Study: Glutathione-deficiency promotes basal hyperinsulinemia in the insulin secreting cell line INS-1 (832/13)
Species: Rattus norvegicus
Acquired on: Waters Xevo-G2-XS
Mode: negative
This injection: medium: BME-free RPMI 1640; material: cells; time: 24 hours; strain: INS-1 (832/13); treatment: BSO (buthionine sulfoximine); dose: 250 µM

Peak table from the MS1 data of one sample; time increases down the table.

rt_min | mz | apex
0.67 | 334.206 | 4.1e4
0.67 | 320.190 | 2.8e4
0.67 | 158.060 | 2.3e4
0.67 | 187.097 | 1.6e4
0.67 | 829.505 | 1.3e4
0.67 | 332.172 | 1.3e4
0.67 | 154.946 | 9.6e3
0.67 | 529.423 | 7.0e3
0.67 | 212.223 | 7.0e3
0.67 | 243.224 | 6.2e3
0.67 | 195.023 | 5.4e3
0.68 | 182.044 | 3.2e4
0.68 | 831.518 | 2.5e4
0.68 | 840.492 | 1.7e4
0.68 | 887.507 | 1.3e4
0.68 | 138.055 | 1.1e4
0.68 | 341.191 | 9.4e3
0.68 | 503.409 | 9.3e3
0.68 | 1073.740 | 7.9e3
0.68 | 244.064 | 7.5e3
0.68 | 258.085 | 5.8e3
0.68 | 821.053 | 6.8e4
0.68 | 833.534 | 3.4e4
0.68 | 249.187 | 2.7e4
0.68 | 316.085 | 2.6e4
0.68 | 477.392 | 2.0e4
0.68 | 1069.714 | 1.7e4
0.68 | 167.061 | 1.1e4
0.68 | 1045.707 | 7.4e3
0.68 | 1047.726 | 5.4e3
0.68 | 165.065 | 5.4e3
0.69 | 809.535 | 5.8e4
0.69 | 796.039 | 5.4e4
0.69 | 811.547 | 4.6e4
0.69 | 794.021 | 3.3e4
0.69 | 787.457 | 2.3e4
0.69 | 349.143 | 1.1e4
0.69 | 813.479 | 7.9e3
0.69 | 397.332 | 7.3e3
0.69 | 537.262 | 6.4e3
0.69 | 739.458 | 8.2e4
0.69 | 357.151 | 8.2e4
0.69 | 746.005 | 8.1e4
0.69 | 772.032 | 7.1e4
0.69 | 755.488 | 6.7e4
0.69 | 767.768 | 5.6e4
0.69 | 774.047 | 4.6e4
0.69 | 763.457 | 4.0e4
0.69 | 729.474 | 3.6e4
0.69 | 770.008 | 3.6e4
0.69 | 802.524 | 1.8e4
0.69 | 263.023 | 1.7e4
0.69 | 753.475 | 1.6e4
0.69 | 434.234 | 1.2e4
0.69 | 737.444 | 9.0e3
0.69 | 491.276 | 8.1e3
0.69 | 727.456 | 7.9e3
0.69 | 217.070 | 5.3e3
0.70 | 234.064 | 7.3e4
0.70 | 197.154 | 2.7e4
0.70 | 713.440 | 2.6e4
0.70 | 327.289 | 2.5e4
0.70 | 364.178 | 2.2e4
0.70 | 677.550 | 1.9e4
0.70 | 241.996 | 1.8e4
0.70 | 343.158 | 1.7e4
0.70 | 689.439 | 1.3e4
0.70 | 369.301 | 1.3e4
0.70 | 377.197 | 1.1e4
0.70 | 476.223 | 1.0e4
0.70 | 673.518 | 9.7e3
0.70 | 703.454 | 8.2e3
0.70 | 449.360 | 6.3e3
0.70 | 617.531 | 5.8e3
0.71 | 675.536 | 5.3e4
0.71 | 378.168 | 2.9e4
0.71 | 399.309 | 2.6e4
0.71 | 341.270 | 2.4e4
0.71 | 360.148 | 1.6e4
0.71 | 189.033 | 1.4e4
0.71 | 365.267 | 1.4e4
0.71 | 421.329 | 1.2e4
0.71 | 355.286 | 1.2e4
0.71 | 373.144 | 1.1e4
0.71 | 683.503 | 1.1e4
0.71 | 351.035 | 8.8e3
0.71 | 495.276 | 8.7e3
0.71 | 122.974 | 6.8e3
0.71 | 697.518 | 6.5e3
0.71 | 419.256 | 7.5e4
0.71 | 391.225 | 6.4e4
0.71 | 400.177 | 5.6e4
0.71 | 417.238 | 3.9e4
0.71 | 367.146 | 3.6e4
0.71 | 691.456 | 3.3e4
0.71 | 597.293 | 3.0e4
0.71 | 415.226 | 2.8e4
0.71 | 319.226 | 2.5e4
0.71 | 363.161 | 1.1e4
0.71 | 183.138 | 1.1e4
0.71 | 140.967 | 7.2e3
0.72 | 543.284 | 7.7e4
0.72 | 209.129 | 7.4e4
0.72 | 143.383 | 7.3e4
0.72 | 733.500 | 4.4e4
0.72 | 129.055 | 3.9e4
0.72 | 341.160 | 2.9e4
0.72 | 323.219 | 2.8e4
0.72 | 321.244 | 2.4e4
0.72 | 347.236 | 1.9e4
0.72 | 433.331 | 1.8e4
0.72 | 430.330 | 1.3e4
0.72 | 305.189 | 7.2e4
0.72 | 499.320 | 5.6e4
0.72 | 447.290 | 5.5e4
0.72 | 192.115 | 4.1e4
0.72 | 195.113 | 4.0e4
0.72 | 207.137 | 2.8e4
0.72 | 319.229 | 2.6e4
0.72 | 441.336 | 2.4e4
0.72 | 181.994 | 2.2e4
0.72 | 223.081 | 1.6e4
0.72 | 205.123 | 1.5e4
0.72 | 371.275 | 1.2e4
0.72 | 167.107 | 8.1e3
0.73 | 255.088 | 7.4e4
0.73 | 342.264 | 6.2e4
0.73 | 569.434 | 5.9e4
0.73 | 571.451 | 5.7e4
0.73 | 356.281 | 4.2e4
0.73 | 190.087 | 4.1e4
0.73 | 368.279 | 4.0e4
0.73 | 313.239 | 4.0e4
0.73 | 187.134 | 3.9e4
0.73 | 979.723 | 3.4e4
0.73 | 434.211 | 3.3e4
0.73 | 177.091 | 3.1e4
0.73 | 938.683 | 3.0e4
0.73 | 312.254 | 2.9e4
0.73 | 528.273 | 2.9e4
0.73 | 427.319 | 2.8e4
0.73 | 370.296 | 2.8e4
0.73 | 414.263 | 2.3e4
0.73 | 972.660 | 2.1e4
0.73 | 406.261 | 2.0e4
0.73 | 964.701 | 1.9e4
0.73 | 1002.710 | 1.7e4
0.73 | 184.000 | 1.6e4
0.73 | 173.116 | 1.4e4
0.73 | 387.273 | 1.3e4
0.73 | 169.047 | 1.3e4
0.73 | 451.346 | 1.3e4
0.73 | 437.320 | 1.2e4
0.73 | 314.239 | 1.2e4
0.73 | 944.624 | 9.4e3
0.73 | 922.656 | 7.8e4
0.73 | 872.635 | 7.5e4
0.73 | 509.289 | 5.9e4
0.73 | 898.655 | 5.6e4
0.73 | 180.066 | 4.8e4
0.73 | 896.636 | 3.1e4
0.73 | 920.627 | 2.3e4
0.73 | 906.623 | 1.7e4
0.73 | 533.283 | 1.7e4
0.73 | 705.475 | 1.2e4
0.73 | 329.244 | 1.2e4
0.73 | 535.304 | 1.0e4
0.74 | 812.540 | 7.1e4
0.74 | 756.556 | 6.4e4
0.74 | 880.607 | 6.1e4
0.74 | 748.804 | 5.2e4
0.74 | 754.537 | 3.8e4
0.74 | 753.532 | 3.7e4
0.74 | 788.810 | 3.1e4
0.74 | 904.607 | 2.1e4
0.74 | 722.787 | 2.1e4
0.74 | 862.564 | 1.9e4
0.74 | 462.298 | 1.9e4
0.74 | 670.457 | 1.8e4
0.74 | 918.622 | 1.7e4
0.74 | 708.496 | 1.7e4
0.74 | 837.559 | 1.5e4
0.74 | 659.459 | 1.3e4
0.74 | 780.555 | 8.2e4
0.74 | 890.594 | 7.2e4
0.74 | 697.481 | 6.5e4
0.74 | 728.522 | 6.1e4
0.74 | 762.792 | 5.8e4
0.74 | 726.514 | 5.5e4
0.74 | 698.490 | 5.3e4
0.74 | 710.479 | 4.9e4
0.74 | 894.620 | 4.9e4
0.74 | 702.509 | 4.3e4
0.74 | 766.823 | 3.9e4
0.74 | 673.479 | 3.6e4
0.74 | 790.833 | 2.7e4
0.74 | 669.453 | 2.4e4
0.74 | 810.551 | 1.9e4
0.74 | 709.483 | 1.8e4
0.74 | 685.477 | 1.5e4
